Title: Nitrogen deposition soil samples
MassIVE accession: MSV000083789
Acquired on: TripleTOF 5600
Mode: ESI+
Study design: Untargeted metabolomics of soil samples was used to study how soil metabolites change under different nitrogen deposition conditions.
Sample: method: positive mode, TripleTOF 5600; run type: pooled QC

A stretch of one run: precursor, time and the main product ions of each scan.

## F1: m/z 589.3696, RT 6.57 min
294.2419:999, 572.3434:640, 279.1580:612, 277.2203:443, 318.2321:358, 301.1635:290, 311.2286:177, 159.1211:169, 278.2439:167, 235.0932:154

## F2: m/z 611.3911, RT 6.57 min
316.2239:999, 318.2391:292, 317.2389:210, 356.0731:186, 355.0743:185, 302.2925:160, 583.3951:159, 593.3168:128, 498.2900:117, 298.2830:113

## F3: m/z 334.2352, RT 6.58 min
334.2312:999, 283.0511:315, 209.0313:251, 225.0671:243, 223.0659:223, 207.0365:134, 191.0134:35

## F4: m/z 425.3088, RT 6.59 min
323.1240:999, 308.1006:186, 425.3077:164, 407.3035:161, 283.1708:134, 276.0735:132, 293.0830:91, 57.0729:80, 227.1474:80, 69.0711:66

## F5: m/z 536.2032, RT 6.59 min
281.0531:999, 326.9638:494, 519.1491:361, 147.0650:267, 536.2100:183, 297.0487:182, 383.1001:172, 503.1097:158, 501.2929:158, 483.3392:155

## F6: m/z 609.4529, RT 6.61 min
316.2259:999, 280.2567:537, 278.2523:235, 301.1342:175, 263.2401:163, 296.2635:156, 355.0627:114, 316.2021:107, 279.2274:101, 266.9853:99

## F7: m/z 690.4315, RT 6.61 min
395.1832:999, 318.2458:498, 395.1532:320, 655.3922:220, 655.3181:165, 343.1502:119, 334.2899:78, 673.4409:56, 135.1171:50

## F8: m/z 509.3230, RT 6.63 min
509.3175:999, 294.2329:35

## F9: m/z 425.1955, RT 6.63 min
323.1284:999, 425.1899:536, 291.1023:498, 263.1048:180, 351.1213:166, 308.1052:163, 276.0774:162, 248.0889:161, 153.0167:155, 231.0782:134

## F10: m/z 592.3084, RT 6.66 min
209.0815:999, 293.1430:643, 295.2491:420, 277.2348:204, 294.2394:158, 281.2636:154, 177.0543:149, 320.2702:146, 279.2421:136, 245.2306:128

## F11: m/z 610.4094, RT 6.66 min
280.2618:999, 355.0702:350, 610.4145:230, 263.2401:226, 294.2474:150, 437.3396:146, 455.3650:124, 281.2711:107, 316.2260:103, 147.0682:99

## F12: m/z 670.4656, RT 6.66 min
280.2637:999, 245.2262:232, 263.2444:120, 588.2842:80, 123.1200:73, 263.2264:53, 85.1017:45

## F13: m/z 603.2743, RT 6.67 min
309.1317:999, 544.3507:940, 209.0771:880, 318.1843:760, 293.1316:521, 399.1545:486, 334.2296:482, 516.3501:369, 85.0662:187, 501.2173:182

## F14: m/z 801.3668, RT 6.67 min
155.0692:999, 259.1176:483, 241.1055:434, 689.3094:326, 431.1928:258, 69.0343:257, 603.2704:254, 792.8573:233, 327.1467:225, 504.2798:186

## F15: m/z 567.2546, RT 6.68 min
131.0492:999, 161.0598:565, 163.0765:518, 185.0560:324, 291.0975:313, 147.0436:289, 280.2614:284, 465.1762:282, 270.2406:228, 105.0714:221

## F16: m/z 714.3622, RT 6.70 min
163.0746:999, 714.3572:942, 133.0643:391, 679.3090:273, 580.3392:252, 189.0946:252, 159.0836:248, 367.1334:201, 325.1400:189, 307.1519:184

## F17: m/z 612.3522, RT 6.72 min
163.0747:999, 318.2498:925, 133.0632:791, 316.2255:699, 280.2610:492, 317.2404:400, 147.0788:392, 107.0489:377, 181.0843:376, 223.1333:315

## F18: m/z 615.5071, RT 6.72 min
318.2396:999, 318.3070:205, 320.2553:191, 320.3015:27, 319.2508:27

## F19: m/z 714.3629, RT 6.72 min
163.0740:999, 619.2567:548, 580.3291:531, 177.0902:523, 107.0489:342, 580.3774:303, 558.3560:297, 121.0645:260, 325.1323:255, 181.0800:254

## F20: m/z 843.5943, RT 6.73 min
558.3611:999, 513.3420:104, 445.2762:104, 332.1965:74, 710.4924:61, 411.2932:56, 575.3479:37, 530.3961:31, 688.3246:29, 530.3536:28

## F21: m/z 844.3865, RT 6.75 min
559.3683:999, 558.3582:457, 844.3849:231, 155.0710:142, 558.3892:136, 445.2912:130, 411.2979:90, 241.1079:82, 530.3768:81, 517.2300:80

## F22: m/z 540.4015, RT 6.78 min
318.2459:999, 107.0839:85, 397.2746:41

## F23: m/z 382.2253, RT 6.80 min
318.2160:999, 318.2003:362, 364.2075:216, 316.1911:168, 314.1836:161, 365.2905:130, 336.2110:125, 89.0613:92, 239.1531:88, 382.2226:81

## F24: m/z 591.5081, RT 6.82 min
296.2584:999, 279.2323:452, 294.2408:116, 277.2169:48, 95.0857:41, 81.0708:37, 261.2227:33, 251.2385:30, 109.1021:26, 320.2632:21

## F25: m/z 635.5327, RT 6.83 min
338.2703:999, 320.2606:901, 280.2637:828, 321.2457:649, 338.2227:457, 320.2437:427, 245.2220:284, 318.2475:272, 303.2288:249, 337.2432:210

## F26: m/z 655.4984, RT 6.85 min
318.2397:999, 360.2493:378, 280.2617:224, 340.2123:94, 655.4940:87, 159.0806:72, 133.0661:56, 107.0518:47, 163.0758:44, 637.3315:43

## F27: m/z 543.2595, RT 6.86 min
279.1284:999, 339.1197:520, 179.0693:360, 161.0602:341, 215.0684:285, 525.3401:274, 151.0400:184, 178.0623:160, 307.1062:157, 279.0906:150

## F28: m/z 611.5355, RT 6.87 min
316.2252:999, 280.2632:947, 318.2388:552, 263.2377:286, 281.2677:172, 245.2269:168, 95.0863:71, 296.2671:66, 279.2277:64, 298.2690:63

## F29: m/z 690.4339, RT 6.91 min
395.1781:999, 318.2378:564, 395.2863:51, 655.3882:44, 318.2633:42, 393.2600:34, 637.4314:33, 343.1513:32, 395.3509:26, 319.2458:23

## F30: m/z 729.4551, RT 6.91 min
729.4547:999, 296.2634:509, 432.1771:308, 277.1129:231, 338.2006:136, 434.2031:116, 318.2497:99, 683.3789:97, 503.2871:83, 318.2258:66
